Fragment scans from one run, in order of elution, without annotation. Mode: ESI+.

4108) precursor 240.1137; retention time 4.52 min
40.9616	12
43.0212	12
60.0503	6
69.0392	6
83.0656	6
86.0374	12
96.0523	12
98.0638	6
108.0509	12
109.0450	12
110.0658	6
118.0607	12
119.0645	6
119.0737	12
121.0414	12
121.0569	12
125.0473	12
126.0613	17
127.0540	6
127.0715	12
140.0582	12
149.0435	12
151.0540	12
152.0695	12
154.0618	12
154.0740	17
161.0444	12
163.0605	17
164.0561	12
165.0692	100
166.0709	23
168.0870	37
178.0634	12
178.0840	12
179.0868	34
195.0744	23

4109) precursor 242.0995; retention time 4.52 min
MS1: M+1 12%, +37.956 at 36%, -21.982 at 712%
118.0867	50
153.0536	50
224.0826	100

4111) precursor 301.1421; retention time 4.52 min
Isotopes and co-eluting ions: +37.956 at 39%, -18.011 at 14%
124.0420	33
126.0565	33
140.0332	33
152.0400	33
153.0136	33
170.0421	100
200.0556	33

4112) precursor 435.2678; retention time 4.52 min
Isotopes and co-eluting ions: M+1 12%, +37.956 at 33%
60.0818	3
70.0611	3
70.0681	3
85.0276	17
153.0936	3
159.0622	7
201.0985	4
201.1164	4
218.1339	100
362.0284	13

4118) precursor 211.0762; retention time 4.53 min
56.9636	100
67.9796	100
100.9880	100
108.0130	100
122.0205	100
124.0420	100

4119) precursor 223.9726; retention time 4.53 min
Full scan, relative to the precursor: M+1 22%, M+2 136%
40.9616	33
45.0323	100
72.0820	33
89.0521	33
96.0426	33
126.0502	33
138.0564	67
140.0582	100
146.0700	33

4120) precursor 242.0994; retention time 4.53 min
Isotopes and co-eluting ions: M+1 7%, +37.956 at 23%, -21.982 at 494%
112.0367	100
224.0826	100
224.0995	100

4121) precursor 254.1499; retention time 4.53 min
94.0630	3
137.0725	100

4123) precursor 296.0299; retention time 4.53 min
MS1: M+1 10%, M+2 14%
58.0644	50
87.0387	50
114.8896	50
163.0120	50
279.1128	50
279.1268	100

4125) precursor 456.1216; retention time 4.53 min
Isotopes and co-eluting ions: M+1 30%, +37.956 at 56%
70.0622	15
91.0510	15
114.0372	30
120.0786	15
137.0626	15
160.0456	100
161.0373	30
176.0682	60
207.9997	15
217.0726	30
220.0454	15
279.0775	15
280.0550	15
302.9998	15
317.0903	15
325.1861	15
335.0899	15
381.9937	15

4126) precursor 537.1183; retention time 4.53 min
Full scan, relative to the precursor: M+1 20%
280.0526	75
282.0385	25
285.9744	25
296.0228	100
537.1157	50

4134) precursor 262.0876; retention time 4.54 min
40.9607	100
118.0744	6
137.0609	12
137.0757	6
218.0487	6
218.0674	6

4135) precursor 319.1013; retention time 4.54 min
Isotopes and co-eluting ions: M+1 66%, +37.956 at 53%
85.0224	25
141.9955	50
144.0087	50
144.0188	25
187.9956	75
188.0034	100
188.0149	25
218.1317	25
218.1587	50
273.0909	25

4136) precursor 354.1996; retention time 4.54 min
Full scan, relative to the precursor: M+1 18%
85.0263	3
94.0629	3
137.0691	100
159.0710	3
218.1338	3

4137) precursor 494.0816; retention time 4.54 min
137.0741	100
194.0179	33
416.1118	33

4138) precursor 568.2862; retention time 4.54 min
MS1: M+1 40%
194.0179	2
209.9966	2
225.9671	5
229.1042	3
271.1090	3
271.1252	8
281.1447	3
288.1360	5
288.1623	6
296.0323	2
381.0713	2
397.0495	3
406.1877	2
420.2354	2
423.2193	2
434.1939	5
451.1937	2
451.2415	3
469.2381	5
469.2533	2
533.2405	3
550.2971	2
551.2469	3
566.5447	2
568.2853	100

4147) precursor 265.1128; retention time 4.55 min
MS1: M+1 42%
72.0438	20
81.0442	40
100.0764	20
122.0716	100
144.0475	40
202.1040	20
206.1091	20

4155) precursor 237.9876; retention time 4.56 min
94.9290	33
102.0911	67
120.1001	67
121.0970	33
121.1032	67
133.0340	33
137.0609	67
137.0774	67
175.0553	33
177.0634	100
177.0727	33
178.0746	33
196.9216	67
220.0766	33

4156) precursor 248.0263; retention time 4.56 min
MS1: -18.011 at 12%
81.9933	100
86.9548	100
86.9601	50
98.9731	50
100.9711	50
118.0821	50
125.0818	50
139.9800	50
141.9939	100
144.0070	50
170.0475	50
188.0014	50

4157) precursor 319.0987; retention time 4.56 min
81.9958	25
112.0040	25
124.0420	50
141.9989	75
144.0036	25
144.0121	50
159.0604	25
170.0420	25
187.9957	50
188.0111	100

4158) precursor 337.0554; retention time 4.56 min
81.9971	20
86.9548	20
98.9564	10
102.0953	10
115.9812	10
120.1001	31
120.1094	31
142.0039	31
144.0154	41
161.9855	10
188.0034	100
218.1421	31
292.0300	10

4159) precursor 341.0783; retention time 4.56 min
91.0563	100
167.0828	100
191.9954	100
250.0936	100

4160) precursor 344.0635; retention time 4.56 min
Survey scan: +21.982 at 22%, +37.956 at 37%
72.0820	33
89.0548	33
116.0644	33
327.0665	67
327.0843	100

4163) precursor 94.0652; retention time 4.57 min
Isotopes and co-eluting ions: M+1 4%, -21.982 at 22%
79.0428	100
94.0616	100

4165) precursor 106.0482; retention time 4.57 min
63.0052	100
78.0341	33

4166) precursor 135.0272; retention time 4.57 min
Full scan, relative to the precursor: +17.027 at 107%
60.9904	50
63.0063	100
72.9868	50
89.0203	50

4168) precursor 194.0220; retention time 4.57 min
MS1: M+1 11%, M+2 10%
40.9571	100
88.0709	100

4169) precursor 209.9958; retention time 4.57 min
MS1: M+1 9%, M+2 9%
96.0798	50
151.1230	50
152.0556	100

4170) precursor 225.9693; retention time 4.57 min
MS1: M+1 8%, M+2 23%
83.9980	100
107.0512	100
110.0716	100

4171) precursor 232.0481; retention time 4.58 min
43.0184	3
57.0367	3
61.0090	3
71.0490	3
82.9990	5
85.0315	16
104.0527	5
105.0542	5
112.0278	3
119.0292	3
126.0407	3
128.0348	3
132.0779	5
133.0567	5
133.0859	10
139.0240	3
144.1065	3
146.0547	5
146.0699	3
156.0109	3
160.0686	8
160.0864	5
161.0783	100

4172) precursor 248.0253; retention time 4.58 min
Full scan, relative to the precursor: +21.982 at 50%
81.9945	75
86.9548	50
93.9894	25
98.9675	25
115.9827	50
139.9716	25
141.9989	100
144.0104	75
153.0396	25
188.0072	25

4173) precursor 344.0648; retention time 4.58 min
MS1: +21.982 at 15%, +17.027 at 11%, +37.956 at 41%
133.0908	100
257.1157	100
327.0715	100

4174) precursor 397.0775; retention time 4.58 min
144.0070	20
188.0053	20
209.9987	40
210.0068	20
225.9734	80
278.0291	20
292.0300	20
320.0271	20
324.0569	100
337.0450	20

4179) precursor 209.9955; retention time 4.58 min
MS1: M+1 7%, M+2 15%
40.9598	100
59.0483	50

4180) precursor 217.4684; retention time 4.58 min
85.0198	100

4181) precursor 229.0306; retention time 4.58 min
40.9616	9
70.0646	100
81.9933	55
86.0895	9
86.9574	35
94.0003	9
98.9564	17
116.0659	17
141.9989	17
144.0221	9
187.9976	9

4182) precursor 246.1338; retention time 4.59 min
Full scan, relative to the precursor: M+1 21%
60.0786	5
85.0263	100
144.0997	11
175.0980	5

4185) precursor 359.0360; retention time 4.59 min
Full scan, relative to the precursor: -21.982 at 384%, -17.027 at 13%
181.9622	25
240.1084	25
270.1173	25
342.0892	25
359.0345	100

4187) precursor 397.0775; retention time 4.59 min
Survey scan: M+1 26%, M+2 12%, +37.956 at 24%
137.0642	25
176.0737	25
187.9976	25
210.0007	75
225.9628	100
226.0304	50
226.0410	25
279.0657	25
320.0321	25
324.0619	75
324.0720	50
324.0821	25
337.0630	75

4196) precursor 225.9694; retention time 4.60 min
40.9598	100
102.9718	100
107.0846	100

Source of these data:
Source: Homo sapiens
Acquired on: ABI Sciex 6600 TripleTOF
Run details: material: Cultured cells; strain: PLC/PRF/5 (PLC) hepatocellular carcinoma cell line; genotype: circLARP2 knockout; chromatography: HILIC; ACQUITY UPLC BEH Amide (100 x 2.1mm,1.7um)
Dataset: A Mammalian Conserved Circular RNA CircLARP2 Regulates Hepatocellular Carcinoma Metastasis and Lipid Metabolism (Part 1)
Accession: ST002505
